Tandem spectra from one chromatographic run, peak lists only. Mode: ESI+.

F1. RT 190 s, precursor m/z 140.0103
78.956=0.100
79.020=0.204
80.996=0.079
88.993=0.624
97.008=1.000
97.994=0.190
99.002=0.363
106.953=0.234
110.011=0.239

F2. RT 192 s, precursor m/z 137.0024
73.971=0.049
76.996=0.034
77.987=0.091
86.000=0.193
86.992=0.749
87.996=0.135
90.948=0.034
92.050=0.040
95.009=1.000
95.123=0.043
95.999=0.884
97.006=0.071
99.006=0.054
100.000=0.036
101.996=0.043
104.015=0.606
108.007=0.080
116.006=0.253
117.002=0.031
120.965=0.032
125.011=0.081
134.916=0.034

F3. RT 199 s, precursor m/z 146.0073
72.936=0.099
79.020=0.058
86.001=0.087
86.993=0.299
87.068=0.068
87.988=0.066
90.949=0.089
95.010=1.000
95.999=0.308
99.011=0.069
104.014=0.502
105.011=0.059
107.956=0.077
107.998=0.068
109.959=0.052
116.009=0.069
116.909=0.128
121.914=0.051
123.966=0.065
134.918=0.059
136.936=0.070
138.931=0.076

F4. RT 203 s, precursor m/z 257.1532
101.949=0.634
103.935=0.126
119.961=1.000
134.957=0.940
137.973=0.260
140.031=0.143
142.885=0.155
145.107=0.125
147.970=0.138
152.967=0.226
155.978=0.368
163.878=0.117
170.108=0.113
173.992=0.262
178.942=0.124
196.086=0.167
196.921=0.142
196.955=0.273
197.977=0.354
213.961=0.149
215.983=0.349
257.151=0.378

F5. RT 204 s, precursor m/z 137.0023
71.924=0.027
77.985=0.062
78.011=0.036
86.002=0.365
86.901=0.033
86.951=0.027
86.992=1.000
87.100=0.042
87.927=0.025
87.997=0.140
93.981=0.037
94.986=0.046
95.009=0.800
95.999=0.604
97.002=0.118
102.953=0.049
104.014=0.375
107.001=0.051
116.005=0.145
116.993=0.052
119.001=0.026
125.015=0.041

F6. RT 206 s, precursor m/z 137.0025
76.998=0.157
77.987=0.206
78.984=0.044
79.021=0.022
86.003=0.474
86.993=0.676
87.995=0.108
95.010=0.840
95.999=1.000
97.002=0.077
97.091=0.024
97.995=0.027
100.983=0.050
104.015=0.383
105.943=0.040
107.000=0.036
107.983=0.038
116.006=0.163
117.007=0.047
120.964=0.081
125.006=0.049

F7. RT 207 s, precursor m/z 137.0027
71.007=0.033
71.991=0.028
77.001=0.072
77.984=0.172
78.992=0.029
79.021=0.033
80.004=0.028
86.003=0.377
86.992=0.952
87.995=0.049
95.009=0.865
95.998=1.000
97.000=0.126
99.011=0.031
102.943=0.038
104.013=0.288
105.018=0.037
108.015=0.024
110.010=0.030
116.005=0.076
120.964=0.030
125.011=0.090

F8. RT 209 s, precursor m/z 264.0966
79.053=0.323
86.002=0.264
95.007=1.000
104.013=0.639
105.068=0.247
116.006=0.475
125.013=0.425
128.060=0.416
129.071=0.342
132.098=0.211
134.980=0.455
147.115=0.338
152.991=0.807
157.104=0.286
159.118=0.290
161.011=0.323
170.069=0.405
171.000=0.270
198.100=0.460
204.094=0.244
228.105=0.542
229.064=0.210

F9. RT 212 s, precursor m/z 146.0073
70.945=0.105
70.957=0.133
76.998=0.158
77.987=0.409
86.004=0.344
86.992=0.644
87.957=0.085
87.996=0.301
89.939=0.095
94.996=0.120
95.011=0.941
95.948=0.187
96.001=0.235
97.009=0.105
102.954=0.096
104.014=1.000
107.006=0.141
116.009=0.134
118.993=0.117
125.013=0.179
134.921=0.152
137.911=0.103

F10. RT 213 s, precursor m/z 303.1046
79.019=0.705
91.055=0.188
93.067=0.296
95.009=1.000
104.015=0.186
116.005=0.742
125.011=0.613
143.091=0.260
153.020=0.203
165.005=0.230
170.999=0.467
183.021=0.274
189.098=0.235
198.104=0.267
228.105=0.663
231.058=0.192
269.067=0.203
271.941=0.257
275.137=0.192
283.116=0.195
295.064=0.194
297.115=0.203

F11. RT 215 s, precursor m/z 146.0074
77.988=0.147
86.004=0.351
86.995=0.150
95.009=1.000
96.000=0.288
97.007=0.184
106.926=0.112
107.954=0.111
107.980=0.139
116.004=0.220
116.911=0.128
125.011=0.141
134.920=0.131

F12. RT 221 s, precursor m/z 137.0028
73.979=0.044
76.999=0.161
77.987=0.287
80.011=0.033
85.965=0.040
86.002=0.476
86.991=0.673
87.046=0.035
87.928=0.065
95.008=0.855
95.999=1.000
97.001=0.031
100.935=0.052
100.992=0.038
104.014=0.759
105.019=0.042
108.011=0.071
116.007=0.117
116.139=0.038
118.994=0.042
122.076=0.031
125.010=0.073

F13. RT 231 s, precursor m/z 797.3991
93.072=0.275
121.100=0.591
145.104=0.678
157.105=0.321
175.115=0.282
197.141=0.294
205.124=0.266
213.132=0.370
273.155=0.278
412.178=0.235
542.238=0.219
583.284=0.314
585.265=0.337
697.331=0.291
705.350=0.708
706.366=0.269
715.319=0.527
716.353=0.282
733.350=1.000
734.341=0.615
765.376=0.942
766.379=0.336

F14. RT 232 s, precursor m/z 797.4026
121.101=0.417
131.085=0.265
157.101=0.337
170.111=0.190
173.100=0.209
175.112=0.227
187.113=0.241
199.115=0.273
213.130=0.445
225.126=0.386
232.101=0.293
477.202=0.196
541.229=0.268
544.243=0.300
571.244=0.518
687.358=0.187
705.352=0.392
715.335=0.255
733.349=1.000
734.351=0.425
765.377=0.866
766.374=0.245

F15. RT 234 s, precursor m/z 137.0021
73.980=0.121
77.985=0.241
78.995=0.063
86.004=0.390
86.992=0.693
88.093=0.026
95.009=1.000
95.997=0.782
97.008=0.056
99.991=0.093
102.952=0.051
104.016=0.539
108.012=0.089
108.963=0.060
116.011=0.113
120.001=0.057

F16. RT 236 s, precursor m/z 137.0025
76.998=0.069
77.988=0.328
78.012=0.108
85.999=0.260
86.976=0.159
86.992=0.910
87.036=0.113
87.115=0.068
87.996=0.104
95.009=1.000
95.068=0.155
95.999=0.483
97.000=0.138
99.004=0.089
103.985=0.109
104.015=0.655
116.006=0.585
118.948=0.070
129.009=0.127

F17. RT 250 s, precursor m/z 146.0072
70.959=0.137
70.979=0.234
72.936=0.143
86.991=0.849
87.998=0.215
90.945=0.093
95.009=0.958
95.999=0.709
98.986=0.295
100.942=0.169
104.015=1.000
108.957=0.225
109.988=0.215
134.907=0.161

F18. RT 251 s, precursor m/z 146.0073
70.956=0.361
77.986=0.568
79.015=0.265
86.994=1.000
88.906=0.599
90.937=0.389
91.947=0.562
95.011=0.969
95.996=0.719
98.994=0.605
103.996=0.670
115.983=0.509
116.963=0.414
130.040=0.500
131.065=0.481
134.924=0.204
135.921=0.265

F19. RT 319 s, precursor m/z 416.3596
79.020=1.000
79.054=0.102
83.082=0.073
107.082=0.298
119.085=0.328
120.083=0.081
129.037=0.089
133.102=0.081
198.186=0.134
203.072=0.075
205.197=0.076
222.100=0.083
255.254=0.104
284.826=0.095
299.320=0.080
303.308=0.257
322.319=0.088
333.012=0.090
337.998=0.115
338.340=0.327
339.357=0.147
355.171=0.075

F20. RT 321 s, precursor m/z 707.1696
91.064=0.005
167.064=0.010
169.053=0.009
172.014=0.006
227.043=0.015
228.043=0.007
269.001=0.008
297.080=0.006
300.061=0.011
301.052=0.010
302.057=0.006
357.070=0.023
360.026=0.006
371.099=0.011
372.181=0.006
373.110=0.007
374.101=0.008
432.079=0.012
438.205=0.006
640.968=0.005
707.173=1.000

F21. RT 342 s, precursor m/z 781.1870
90.975=0.016
91.058=0.036
173.097=0.021
215.074=0.020
225.047=0.021
271.041=0.014
284.060=0.023
301.055=0.017
303.246=0.027
340.971=0.014
357.070=0.082
358.071=0.025
361.039=0.033
373.102=0.046
374.080=0.015
441.317=0.018
587.545=0.020
589.110=0.014
636.632=0.016
734.000=0.019
741.698=0.015
781.193=1.000

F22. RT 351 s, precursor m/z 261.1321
74.938=0.052
79.020=0.024
92.951=0.050
103.055=0.026
105.073=0.060
107.050=0.035
120.969=0.024
124.936=0.028
128.045=0.041
128.064=0.038
129.061=0.024
146.073=0.033
154.953=0.029
161.060=0.036
164.075=0.029
170.997=0.221
182.922=0.026
192.872=0.034
212.907=0.060
215.888=0.029
228.892=0.051
261.132=1.000

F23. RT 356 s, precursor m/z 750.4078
147.120=0.021
331.148=0.031
333.065=0.022
387.209=0.040
693.351=0.121
694.355=0.043
695.355=0.043
709.383=1.000
710.385=0.370
711.382=0.295
712.390=0.041

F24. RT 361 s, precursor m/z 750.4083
147.119=0.025
331.147=0.036
333.067=0.032
387.208=0.038
487.179=0.030
653.319=0.026
693.357=0.148
694.356=0.055
695.353=0.055
709.384=1.000
710.387=0.339
711.384=0.302
712.383=0.041

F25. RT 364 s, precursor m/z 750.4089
331.145=0.034
387.207=0.030
487.179=0.023
653.322=0.028
693.354=0.157
694.356=0.074
695.357=0.041
709.384=1.000
710.388=0.380
711.383=0.332
712.379=0.033

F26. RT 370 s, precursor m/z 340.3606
98.093=0.067
119.954=0.048
122.103=0.045
132.997=0.135
153.868=0.040
156.949=0.066
164.908=0.050
172.932=0.052
174.938=0.035
184.889=0.052
188.030=0.046
204.955=0.035
218.001=0.050
219.053=0.047
235.214=0.045
253.138=0.091
256.782=0.046
271.126=0.050
282.263=0.044
294.042=0.100
340.360=1.000

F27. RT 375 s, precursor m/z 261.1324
79.053=0.038
107.964=0.024
124.937=0.045
128.949=0.038
133.063=0.024
136.983=0.042
138.941=0.038
138.954=0.039
154.972=0.096
155.971=0.041
161.099=0.065
164.078=0.032
164.940=0.040
166.961=0.024
170.996=0.123
180.990=0.030
194.017=0.039
237.895=0.043
238.878=0.050
245.157=0.052
251.913=0.029
261.133=1.000

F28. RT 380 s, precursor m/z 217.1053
80.943=0.080
112.912=0.156
118.968=0.091
126.973=0.162
130.919=0.047
134.936=0.104
135.927=0.116
148.983=0.106
152.952=0.051
161.101=0.164
171.951=0.133
174.102=0.187
217.106=1.000

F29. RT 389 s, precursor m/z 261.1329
104.929=0.030
105.033=0.042
107.047=0.051
118.080=0.045
132.914=0.029
133.948=0.039
154.947=0.241
158.943=0.054
164.944=0.035
171.003=0.136
189.007=0.051
189.088=0.034
190.989=0.073
195.016=0.032
202.122=0.034
212.024=0.052
217.152=0.037
220.872=0.058
228.069=0.050
228.888=0.062
238.871=0.030
261.131=1.000

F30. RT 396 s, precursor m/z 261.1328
105.070=0.069
107.051=0.054
119.080=0.064
121.068=0.046
124.937=0.052
131.053=0.066
132.060=0.059
142.970=0.047
147.052=0.049
149.057=0.053
161.096=0.050
162.070=0.065
170.996=0.153
172.959=0.071
182.956=0.089
189.093=0.071
190.984=0.065
210.884=0.111
228.899=0.088
238.879=0.064
247.908=0.065
261.130=1.000

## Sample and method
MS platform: Maxis II HD Bruker q-TOF
Preparation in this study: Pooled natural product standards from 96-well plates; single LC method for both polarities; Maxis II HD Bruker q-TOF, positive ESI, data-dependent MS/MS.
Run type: standard
Dataset: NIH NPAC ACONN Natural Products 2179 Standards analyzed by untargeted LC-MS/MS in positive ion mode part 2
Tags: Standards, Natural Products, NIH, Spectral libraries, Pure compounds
